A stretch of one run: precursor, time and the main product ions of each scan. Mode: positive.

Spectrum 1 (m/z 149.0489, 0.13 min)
(105.030,100)
(132.000,57)
(116.968,36)
(124.973,33)
(112.949,29)
(130.002,23)

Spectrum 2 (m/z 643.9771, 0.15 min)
(640.996,100)
(567.230,35)
(641.504,35)
(263.958,24)
(483.946,22)
(306.709,20)
(537.366,20)
(185.036,19)
(598.381,19)
(602.019,18)
(508.906,17)
(535.744,17)
(560.714,17)
(394.808,15)

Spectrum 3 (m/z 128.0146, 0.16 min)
(128.015,100)
(110.004,55)
(100.017,17)
(104.999,13)
(111.005,12)
(101.012,8)
(119.026,7)
(82.002,6)
(113.018,6)
(87.987,6)
(96.986,6)
(118.941,5)
(83.007,4)

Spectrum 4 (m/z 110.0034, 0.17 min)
(100.019,100)
(86.986,95)
(110.003,93)
(82.008,86)
(104.997,76)
(87.988,18)
(96.985,14)
(101.019,10)
(101.003,7)
(77.994,6)
(98.019,5)
(83.007,4)
(84.006,3)
(105.989,3)

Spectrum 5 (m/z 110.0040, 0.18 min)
(82.008,100)
(86.987,94)
(100.019,76)
(110.005,73)
(104.999,63)
(96.985,26)
(106.010,11)
(87.064,8)
(106.000,8)
(81.988,7)
(83.011,7)
(84.075,7)
(83.053,6)
(93.040,6)

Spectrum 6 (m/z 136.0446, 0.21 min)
(136.045,100)
(94.060,3)
(98.983,1)

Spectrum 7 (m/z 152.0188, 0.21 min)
(76.069,100)
(152.018,20)
(77.070,6)
(90.971,4)

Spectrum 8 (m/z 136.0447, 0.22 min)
(136.045,100)
(76.035,1)
(102.015,1)

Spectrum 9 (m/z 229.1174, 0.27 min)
(229.118,100)
(132.062,11)
(169.033,2)
(96.038,2)
(116.066,2)
(196.062,2)
(114.063,1)
(142.079,1)
(152.030,1)
(118.056,1)
(183.088,1)
(184.111,1)
(213.090,1)
(133.067,1)

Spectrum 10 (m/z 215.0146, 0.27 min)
(215.015,100)
(175.114,12)
(200.101,11)
(158.078,10)
(157.095,8)
(112.080,6)
(128.013,5)
(130.118,4)
(154.093,3)
(173.018,3)
(175.143,3)
(199.070,3)
(152.074,3)
(172.098,3)

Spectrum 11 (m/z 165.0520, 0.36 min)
(123.039,100)
(165.052,69)
(147.040,43)
(100.069,17)
(149.046,16)
(121.059,14)
(119.042,12)
(121.047,11)
(122.024,9)
(110.033,8)
(77.032,7)
(95.048,7)
(131.006,7)
(101.071,6)

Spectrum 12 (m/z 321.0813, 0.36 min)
(145.046,100)
(258.059,16)
(212.054,14)
(276.068,11)
(141.014,9)
(194.044,8)
(99.039,8)
(127.034,8)
(143.029,8)
(159.025,6)
(130.044,6)
(146.050,5)
(174.037,5)
(222.039,4)

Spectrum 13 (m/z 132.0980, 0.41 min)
(86.091,100)
(132.098,60)
(87.094,8)
(90.048,3)

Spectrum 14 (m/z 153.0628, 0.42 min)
(153.063,100)
(136.036,14)

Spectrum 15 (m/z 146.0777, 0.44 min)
(86.054,100)
(146.078,15)
(128.068,10)
(104.066,4)

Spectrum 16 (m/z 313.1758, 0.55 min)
(313.177,100)
(149.057,60)
(114.063,24)
(169.129,20)
(183.050,17)
(181.062,16)
(100.070,13)
(296.145,8)
(140.034,7)
(311.116,7)
(171.080,6)
(280.055,5)
(197.071,5)
(170.140,4)

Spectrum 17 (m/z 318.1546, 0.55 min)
(318.153,100)
(241.070,11)
(213.074,10)
(140.032,8)
(129.050,8)
(157.045,7)
(149.057,5)
(141.062,5)
(85.022,4)
(150.065,3)
(162.022,3)
(242.070,3)
(281.048,3)
(298.046,2)

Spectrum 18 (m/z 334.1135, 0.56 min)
(149.056,100)
(167.053,90)
(141.051,14)
(114.060,8)
(168.055,8)
(150.061,6)
(332.160,5)
(105.025,3)
(109.019,3)

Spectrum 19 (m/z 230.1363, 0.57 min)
(230.137,100)
(85.022,24)
(171.062,24)
(150.056,8)
(184.140,7)
(185.136,5)
(193.095,5)
(211.105,4)
(212.090,4)
(86.091,4)
(142.075,4)
(158.087,3)
(154.942,3)
(194.080,3)

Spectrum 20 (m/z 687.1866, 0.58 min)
(189.036,100)
(355.087,42)
(207.048,11)
(190.039,8)
(356.088,8)

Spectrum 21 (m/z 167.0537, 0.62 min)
(167.054,100)
(120.076,19)
(110.030,3)
(121.079,2)
(149.056,1)

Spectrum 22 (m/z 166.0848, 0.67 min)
(120.076,100)
(166.084,44)
(110.030,9)
(121.081,5)
(149.056,5)

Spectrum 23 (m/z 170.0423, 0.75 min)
(124.035,100)
(170.043,80)
(95.007,76)
(152.031,43)
(94.023,6)

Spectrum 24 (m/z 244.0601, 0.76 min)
(244.061,100)
(181.097,28)
(197.127,9)
(116.068,9)
(201.066,5)
(203.002,4)
(222.004,4)
(225.084,4)
(153.031,4)
(225.118,4)
(179.070,4)
(164.029,3)
(182.105,3)
(186.021,3)

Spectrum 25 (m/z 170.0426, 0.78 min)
(124.035,100)
(95.007,94)
(170.043,81)
(152.031,45)
(94.023,5)
(125.037,4)

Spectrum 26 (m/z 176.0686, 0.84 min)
(81.028,100)
(176.068,41)
(159.066,17)
(90.031,6)
(129.012,6)
(141.062,5)
(152.074,5)
(153.031,4)
(97.984,4)
(82.028,4)

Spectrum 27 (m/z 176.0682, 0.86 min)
(81.026,100)
(176.069,57)
(159.064,23)
(133.955,9)
(158.085,8)
(115.034,7)
(133.031,7)
(137.038,7)
(129.013,6)
(114.087,6)
(140.074,6)
(82.033,5)
(155.081,5)

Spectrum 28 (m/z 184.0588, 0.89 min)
(184.059,100)
(125.019,69)
(166.044,42)
(137.067,9)
(159.966,9)
(165.089,8)
(124.034,7)
(141.958,6)
(126.016,5)
(140.057,5)
(138.088,5)
(167.046,5)
(95.043,4)
(124.068,4)

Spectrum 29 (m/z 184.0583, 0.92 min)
(184.059,100)
(125.020,67)
(159.964,11)
(137.059,10)
(124.990,8)
(166.048,7)
(167.050,6)
(140.076,6)
(141.956,6)
(142.958,6)
(96.039,6)
(166.088,6)
(181.118,5)
(166.067,5)

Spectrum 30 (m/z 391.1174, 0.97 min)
(121.024,100)
(196.058,73)
(195.074,17)
(120.040,13)
(137.057,8)
(181.084,5)
(97.022,5)
(122.025,5)

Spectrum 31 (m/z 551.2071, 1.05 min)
(247.128,100)
(201.122,14)
(337.109,10)
(327.069,10)
(248.132,8)
(129.048,6)
(229.111,5)

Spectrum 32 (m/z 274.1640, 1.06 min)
(274.165,100)
(113.057,40)
(215.091,24)
(129.064,12)
(252.909,8)
(176.030,7)
(201.047,7)
(230.082,7)
(245.028,6)
(85.025,6)
(187.077,6)
(145.076,6)
(184.042,6)
(213.099,6)

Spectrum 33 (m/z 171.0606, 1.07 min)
(171.062,100)
(146.049,12)
(111.036,9)
(153.049,7)
(119.012,7)
(143.091,6)
(168.034,6)
(158.082,5)
(124.060,5)
(124.082,5)
(131.984,5)
(153.088,4)

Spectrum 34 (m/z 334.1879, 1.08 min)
(149.056,100)
(334.185,29)
(150.060,15)
(105.027,7)
(239.094,4)
(155.066,3)
(129.063,3)
(151.062,3)
(173.080,3)

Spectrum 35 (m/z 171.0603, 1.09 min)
(171.060,100)
(147.034,9)
(153.054,9)
(107.050,7)
(169.034,7)
(133.001,7)
(134.934,7)
(135.042,5)
(154.091,5)
(135.070,5)

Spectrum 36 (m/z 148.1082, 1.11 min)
(148.109,100)
(105.030,12)
(101.056,6)
(90.939,5)
(94.056,5)
(109.022,5)
(111.022,4)

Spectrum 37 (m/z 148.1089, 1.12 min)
(148.109,100)
(105.027,15)
(101.056,11)
(121.012,6)
(130.081,6)
(137.038,5)
(129.051,5)
(118.055,4)

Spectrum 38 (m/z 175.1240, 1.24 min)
(148.110,100)
(129.015,50)
(149.111,37)
(108.078,35)
(165.011,33)
(147.048,31)
(96.081,25)
(158.091,23)
(133.097,17)
(145.084,17)

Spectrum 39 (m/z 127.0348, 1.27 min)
(127.035,100)
(99.038,65)
(109.023,14)
(81.028,6)
(100.046,2)
(99.009,2)
(100.070,2)

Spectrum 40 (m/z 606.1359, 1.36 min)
(197.065,100)
(134.056,13)
(198.069,11)
(135.056,4)

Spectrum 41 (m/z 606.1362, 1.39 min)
(197.065,100)
(134.056,17)
(198.068,14)
(135.060,4)

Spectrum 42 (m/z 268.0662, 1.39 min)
(130.046,100)
(121.012,29)
(88.031,25)
(226.062,21)
(89.034,15)
(226.043,15)
(222.107,14)
(223.072,10)
(122.055,10)
(162.017,8)
(113.018,7)
(94.067,6)
(84.039,5)
(162.057,5)

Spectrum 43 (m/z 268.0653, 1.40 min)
(130.045,100)
(121.010,58)
(88.034,36)
(223.076,28)
(90.039,11)
(226.056,11)
(171.110,10)
(158.966,8)
(84.038,8)
(147.998,7)
(196.116,7)
(205.077,7)
(220.067,6)
(153.960,6)

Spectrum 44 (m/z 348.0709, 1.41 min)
(172.033,100)
(348.073,60)
(129.052,11)
(217.081,11)
(199.028,9)
(171.069,8)
(173.038,7)
(284.145,7)
(197.053,6)
(152.026,6)
(231.067,6)
(194.028,6)
(95.082,6)
(171.089,6)

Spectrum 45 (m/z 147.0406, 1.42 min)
(147.039,100)
(119.041,24)
(91.049,11)
(118.064,7)
(101.036,5)
(118.027,4)

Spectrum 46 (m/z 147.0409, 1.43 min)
(147.041,100)
(119.044,16)
(120.050,7)
(91.049,6)
(129.138,3)

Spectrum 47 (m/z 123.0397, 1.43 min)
(95.043,100)
(123.038,50)
(96.047,10)

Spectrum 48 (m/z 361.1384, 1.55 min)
(181.070,100)
(163.072,57)
(164.078,11)
(182.070,9)
(124.042,6)
(213.091,6)
(105.030,6)
(169.075,6)
(203.044,6)
(280.033,6)
(118.081,5)
(257.115,5)
(135.062,5)
(345.149,5)

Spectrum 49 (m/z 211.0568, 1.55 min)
(211.058,100)
(149.058,11)
(134.032,8)
(200.053,8)
(193.130,7)
(148.974,6)
(170.013,6)
(106.032,5)
(168.923,5)
(147.110,5)
(195.120,5)
(105.031,5)
(193.063,5)

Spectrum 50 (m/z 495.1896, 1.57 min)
(181.069,100)
(182.071,21)
(492.185,10)
(212.060,10)
(407.160,8)
(260.109,7)
(286.076,6)
(335.004,5)
(237.123,5)
(353.009,5)
(320.090,4)
(401.175,4)
(492.240,4)
(177.055,4)

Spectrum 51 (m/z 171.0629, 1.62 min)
(135.039,100)
(153.054,31)
(107.048,29)
(79.046,24)
(153.034,18)
(171.062,17)
(146.028,15)
(150.013,11)
(129.050,7)
(111.037,7)
(152.016,7)
(163.056,7)
(127.101,7)
(163.007,6)

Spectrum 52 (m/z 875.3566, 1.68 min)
(422.213,100)
(204.084,52)
(219.133,35)
(657.239,31)
(424.218,25)
(186.073,20)
(366.139,20)
(274.092,20)
(205.087,14)
(138.049,12)
(875.348,12)
(423.219,12)
(658.225,10)
(584.260,9)

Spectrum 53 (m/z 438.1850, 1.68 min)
(211.054,100)
(204.085,87)
(274.090,56)
(212.061,24)
(126.048,23)
(144.057,22)
(197.040,22)
(422.211,17)
(219.146,15)
(132.101,14)
(358.111,13)
(292.099,11)
(202.107,10)
(121.024,10)

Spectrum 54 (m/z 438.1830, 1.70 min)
(211.054,100)
(204.083,60)
(274.091,46)
(197.043,32)
(186.075,29)
(366.143,20)
(219.135,18)
(126.054,17)
(144.061,16)
(292.098,15)
(261.073,13)
(422.214,12)
(167.025,12)
(187.081,12)

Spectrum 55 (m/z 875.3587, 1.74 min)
(422.214,100)
(204.086,93)
(584.259,26)
(423.217,25)
(875.362,24)
(366.145,21)
(658.246,18)
(219.132,16)
(292.103,14)
(186.074,13)
(657.229,13)
(400.949,12)
(657.206,12)
(659.205,12)

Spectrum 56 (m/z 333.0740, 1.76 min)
(149.057,100)
(201.029,25)
(169.003,14)
(150.060,13)
(141.008,6)
(142.003,5)
(153.052,3)
(202.034,3)

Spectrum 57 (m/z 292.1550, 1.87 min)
(292.155,100)
(247.111,13)
(274.146,11)
(167.058,10)
(168.065,8)
(215.105,8)
(227.270,8)
(216.121,8)
(165.103,8)
(248.165,8)
(165.051,7)
(179.069,7)
(136.075,7)
(248.109,6)

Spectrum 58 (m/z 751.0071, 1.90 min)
(751.009,100)
(189.079,12)
(613.627,12)
(550.940,12)
(366.159,10)
(634.296,10)
(745.336,9)
(655.966,8)
(696.302,8)
(281.144,8)
(582.484,7)
(594.916,7)
(205.086,7)
(283.097,7)

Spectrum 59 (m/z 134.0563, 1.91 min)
(134.056,100)
(106.057,6)
(113.956,5)

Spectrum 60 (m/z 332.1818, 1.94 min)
(149.057,100)
(187.104,17)
(150.060,12)
(215.102,9)
(188.110,7)
(139.037,7)
(332.184,5)
(105.027,4)
(138.050,3)

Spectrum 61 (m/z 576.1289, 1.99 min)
(415.081,100)
(397.072,48)
(416.086,22)
(254.033,18)
(236.021,17)
(398.077,12)
(218.011,7)
(192.032,6)
(327.101,6)
(417.086,6)
(210.042,6)
(174.020,6)
(371.090,4)
(345.114,4)

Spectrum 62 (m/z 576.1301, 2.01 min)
(415.081,100)
(397.072,44)
(416.084,17)
(254.032,12)
(398.076,10)
(236.022,10)
(327.102,6)
(371.093,6)
(192.032,4)

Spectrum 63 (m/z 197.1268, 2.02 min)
(197.127,100)
(134.093,58)
(105.027,22)
(130.082,20)
(168.015,8)
(173.020,8)
(150.002,8)
(113.980,7)
(180.065,7)
(155.062,7)
(191.053,5)
(151.119,5)
(179.079,4)
(105.066,4)

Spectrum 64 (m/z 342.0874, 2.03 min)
(176.034,100)
(163.072,51)
(134.023,44)
(167.065,39)
(130.029,14)
(105.029,13)
(166.084,11)
(88.015,11)
(279.123,11)
(266.095,11)
(219.116,10)
(340.160,10)
(151.014,10)
(164.082,10)

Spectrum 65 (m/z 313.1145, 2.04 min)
(181.070,100)
(149.056,26)
(313.117,12)
(182.071,11)
(311.163,8)
(223.082,5)
(150.059,3)

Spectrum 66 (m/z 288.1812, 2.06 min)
(288.181,100)
(229.106,15)
(286.143,9)
(123.034,8)
(235.052,8)
(163.039,7)
(187.075,7)
(227.042,7)
(85.026,6)
(122.023,6)
(145.045,6)
(212.070,6)
(85.059,6)
(135.073,5)

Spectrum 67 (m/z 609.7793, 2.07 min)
(609.783,100)
(600.770,22)
(337.106,15)
(587.776,14)
(496.755,12)
(365.135,11)
(516.724,10)
(553.229,9)
(293.140,9)
(402.699,9)
(425.693,9)
(525.254,8)
(570.090,8)
(364.195,8)

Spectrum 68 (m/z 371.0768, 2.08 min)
(87.020,100)
(196.133,95)
(195.061,81)
(160.041,73)
(177.053,33)
(178.119,29)
(202.049,22)
(197.125,19)
(196.101,17)
(195.107,13)
(178.086,13)
(87.096,12)
(247.117,12)
(147.094,12)

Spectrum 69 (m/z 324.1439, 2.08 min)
(324.144,100)
(265.131,26)
(163.083,19)
(181.094,15)
(121.026,13)
(181.045,8)
(135.089,7)
(85.025,7)
(244.049,7)
(144.098,7)
(144.077,6)
(299.095,6)
(322.172,6)
(160.028,6)

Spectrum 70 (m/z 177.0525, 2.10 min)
(177.052,100)
(145.024,16)
(159.083,7)
(158.107,6)
(93.065,5)
(87.085,5)
(149.058,5)
(117.025,4)
(118.032,4)
(131.082,4)

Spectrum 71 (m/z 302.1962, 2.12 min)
(302.196,100)
(300.181,19)
(141.089,10)
(243.125,8)
(85.022,8)
(225.112,7)
(123.077,5)
(269.150,5)
(216.100,4)
(244.015,4)
(160.946,4)
(169.077,4)
(139.074,4)
(184.145,4)

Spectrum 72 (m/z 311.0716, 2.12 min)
(180.009,100)
(162.020,32)
(162.050,29)
(269.062,25)
(309.156,23)
(206.027,22)
(150.052,18)
(287.046,17)
(130.046,15)
(309.082,14)
(163.021,13)
(181.017,13)
(152.012,13)
(179.983,12)

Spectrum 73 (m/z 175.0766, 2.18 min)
(97.058,100)
(115.072,91)
(175.075,66)
(98.062,16)
(131.044,11)
(129.100,11)
(116.037,10)
(146.072,10)
(101.035,10)
(83.039,7)
(152.021,7)
(134.085,7)

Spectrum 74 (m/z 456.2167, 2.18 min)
(192.103,100)
(175.077,91)
(265.114,26)
(193.100,21)
(155.115,13)
(176.078,10)
(177.075,6)
(454.159,6)
(97.061,5)
(277.123,5)
(253.034,5)
(301.056,4)
(225.116,4)
(98.062,4)

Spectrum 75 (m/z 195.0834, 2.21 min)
(195.081,100)
(149.067,18)
(138.057,12)
(120.038,4)
(176.080,3)
(113.982,2)
(177.060,2)
(110.058,2)
(135.114,2)
(179.075,2)
(178.086,2)
(137.057,2)
(137.960,1)
(136.027,1)

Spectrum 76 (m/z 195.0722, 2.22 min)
(195.074,100)
(149.067,62)
(138.053,17)
(150.067,7)
(120.038,6)
(110.054,5)
(178.085,4)
(136.068,4)
(113.982,3)
(143.049,3)
(135.038,3)
(153.087,3)
(91.044,3)
(135.118,3)

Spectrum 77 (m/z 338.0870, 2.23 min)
(162.052,100)
(338.091,61)
(163.035,29)
(113.017,20)
(159.028,11)
(120.078,10)
(131.017,8)
(321.164,7)
(164.039,7)
(101.025,7)
(105.002,6)
(144.041,6)
(302.150,6)
(320.106,6)

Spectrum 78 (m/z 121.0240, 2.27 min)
(121.022,100)
(94.030,7)
(113.949,7)
(93.025,5)
(96.993,5)

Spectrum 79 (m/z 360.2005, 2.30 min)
(360.202,100)
(163.072,30)
(183.063,14)
(139.071,9)
(209.079,8)
(167.105,8)
(140.076,5)
(105.031,5)
(239.090,5)
(358.138,4)
(137.091,4)
(227.063,4)
(134.090,3)
(245.133,3)

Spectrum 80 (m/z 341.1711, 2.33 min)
(341.171,100)
(136.071,24)
(282.097,18)
(264.086,17)
(180.061,6)
(162.052,5)
(164.068,5)
(218.083,3)
(238.107,3)
(339.113,3)
(265.085,3)
(283.100,3)
(137.077,2)
(166.083,2)

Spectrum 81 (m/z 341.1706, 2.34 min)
(341.171,100)
(264.087,13)
(282.097,12)
(136.073,11)
(180.064,4)
(339.105,3)
(162.054,3)
(144.097,3)
(283.100,2)
(85.023,2)
(164.067,2)
(238.107,2)
(241.024,1)
(265.084,1)

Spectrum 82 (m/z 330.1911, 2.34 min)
(330.190,100)
(149.057,17)
(151.073,14)
(154.083,9)
(123.077,7)
(253.107,6)
(85.023,4)
(328.177,2)
(169.079,2)
(144.098,1)
(254.109,1)
(225.111,1)
(150.061,1)
(226.110,1)

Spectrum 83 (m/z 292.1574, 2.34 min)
(292.157,100)
(89.037,11)
(230.137,3)
(85.022,2)
(275.145,2)
(233.084,2)
(185.079,2)
(248.082,1)
(203.117,1)
(130.061,1)
(163.068,1)
(257.092,1)
(139.083,1)
(254.175,1)

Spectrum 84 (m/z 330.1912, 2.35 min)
(330.192,100)
(149.056,45)
(151.073,17)
(123.077,10)
(253.107,10)
(154.082,8)
(328.174,7)
(225.113,6)
(85.021,6)
(133.060,4)
(328.211,3)
(141.089,3)
(169.084,3)
(254.113,3)

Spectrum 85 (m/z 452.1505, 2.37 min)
(452.149,100)
(300.167,66)
(285.142,43)
(277.156,15)
(331.133,13)
(152.088,12)
(301.171,12)
(299.155,9)
(282.146,8)
(270.154,7)
(269.146,6)
(257.061,6)
(141.016,6)
(165.094,6)

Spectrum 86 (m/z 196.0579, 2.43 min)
(121.024,100)
(196.056,18)
(122.029,13)
(177.097,6)
(107.072,6)
(117.065,5)
(152.075,5)
(158.027,5)
(149.098,5)
(153.068,5)
(179.096,5)
(123.088,4)
(168.050,4)
(139.059,4)

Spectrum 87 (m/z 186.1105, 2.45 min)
(83.080,100)
(186.111,98)
(111.076,96)
(76.033,14)
(167.103,12)
(149.093,5)
(112.080,4)

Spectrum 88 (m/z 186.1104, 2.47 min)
(111.075,100)
(83.078,94)
(186.110,80)
(76.033,10)
(84.081,7)
(112.080,7)
(168.103,6)
(167.105,4)
(107.079,4)
(163.111,3)
(123.080,3)

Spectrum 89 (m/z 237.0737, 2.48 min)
(177.052,100)
(237.072,52)
(162.028,10)
(120.069,8)
(105.065,7)
(201.097,6)
(219.940,6)
(126.040,6)
(226.117,6)
(169.085,6)
(191.160,6)
(219.138,6)
(88.042,5)
(109.023,5)

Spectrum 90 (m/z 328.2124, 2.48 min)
(328.213,100)
(326.198,11)
(251.131,8)
(85.023,6)
(326.116,5)
(167.099,5)
(130.045,4)
(310.195,4)
(123.105,4)
(149.095,4)
(301.101,3)
(145.046,3)
(86.052,3)
(101.077,3)

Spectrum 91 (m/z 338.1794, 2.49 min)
(148.074,100)
(338.183,88)
(176.070,75)
(94.059,40)
(278.101,39)
(144.100,39)
(194.081,21)
(149.078,17)
(85.020,17)
(185.046,16)
(136.073,14)
(280.119,13)
(242.192,12)
(197.098,11)

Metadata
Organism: Homo sapiens
Mass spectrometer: maXis
Clinical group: healthy
Material: urine
Title: DrugMetabolism
Repository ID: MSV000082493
